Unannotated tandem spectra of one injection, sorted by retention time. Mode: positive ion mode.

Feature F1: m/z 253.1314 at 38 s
195.1112 999
235.1175 131
190.0933 99
84.0824 92
194.1425 92
168.1239 89
196.1102 89
100.0350 84
207.1053 78
87.0241 76
167.1120 76
110.0667 68
202.0366 68
179.0651 63

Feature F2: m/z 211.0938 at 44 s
168.0716 999
197.0695 594
183.0915 386
196.0631 269
138.1327 226
182.0802 217
195.0764 160
169.0739 155
174.9862 151
209.0639 141
98.0623 137
141.0585 137
183.1655 132
184.0897 132

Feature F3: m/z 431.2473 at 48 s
217.1174 999
187.1401 204
218.1273 166
86.0991 152
188.0661 149
318.1582 112
205.0956 109
273.0492 103
385.2206 100
232.0102 92
300.1587 92
332.1449 92
146.0565 89
199.1073 89

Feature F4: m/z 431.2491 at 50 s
217.1184 999
187.1458 190
199.1068 112
374.1548 93
332.9677 91
169.1421 87
84.0824 84
142.1205 84
332.1527 84
184.1675 80
199.1750 80
326.0833 80
286.1471 76
188.0643 74

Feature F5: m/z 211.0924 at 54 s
211.0884 999
168.0695 604
196.0669 386
183.0915 279
197.0677 168
182.0803 139
139.0632 69
95.0437 67
198.0702 65
125.0702 63
139.0107 61
172.0058 55
147.1139 50
179.0568 50

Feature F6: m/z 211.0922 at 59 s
197.0701 999
168.0707 866
196.0625 726
98.0624 479
183.0858 293
192.1940 266
70.0631 240
181.1012 240
141.0320 213
154.0829 213
167.0597 200
142.0558 180
170.9626 180
182.0803 173

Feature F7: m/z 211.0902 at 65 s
211.0863 999
168.0669 445
183.0914 364
197.0724 331
196.0674 273
182.0816 205
169.0729 176
179.0642 154
134.0137 101
191.0027 88
192.0789 86
137.0710 79
142.1088 64
193.0696 64

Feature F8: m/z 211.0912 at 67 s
211.0880 999
168.0694 601
196.0641 401
169.0741 206
197.0710 206
183.0925 203
154.0828 87
193.0786 87
138.1253 82
192.0614 76
167.0597 73
180.0647 73
171.1125 68
182.0767 68

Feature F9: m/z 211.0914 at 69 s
211.0881 999
168.0678 697
183.0921 367
197.0724 356
196.0629 332
169.0675 161
84.0473 100
184.0947 98
180.0645 93
139.0481 82
179.0652 74
198.0700 74
181.0777 59
140.0495 56

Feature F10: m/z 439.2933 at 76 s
230.1124 999
213.0882 413
185.1661 269
133.0633 191
311.0777 155
211.1495 153
70.0650 144
183.1539 144
188.0714 138
229.1499 132
181.0577 111
244.1216 111
197.1289 102
326.2038 93

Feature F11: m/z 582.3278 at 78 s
215.1386 999
129.0976 440
240.1339 330
352.1592 205
325.2266 185
351.1704 185
343.2393 181
368.1898 181
217.0874 173
481.1454 173
239.1514 169
469.7491 161
209.1096 138
195.0709 134

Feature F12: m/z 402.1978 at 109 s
159.0760 999
187.0727 508
116.0720 358
72.0775 201
152.0717 182
213.1110 128
240.1384 122
201.1227 117
241.1076 109
309.1476 106
229.1603 98
198.0658 95
296.1195 95
332.1538 95

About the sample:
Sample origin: Pseudomonas aeruginosa
Instrument: microTOF LC
Extract: ethyl acetate/methanol
Strain: PA14
Genotype: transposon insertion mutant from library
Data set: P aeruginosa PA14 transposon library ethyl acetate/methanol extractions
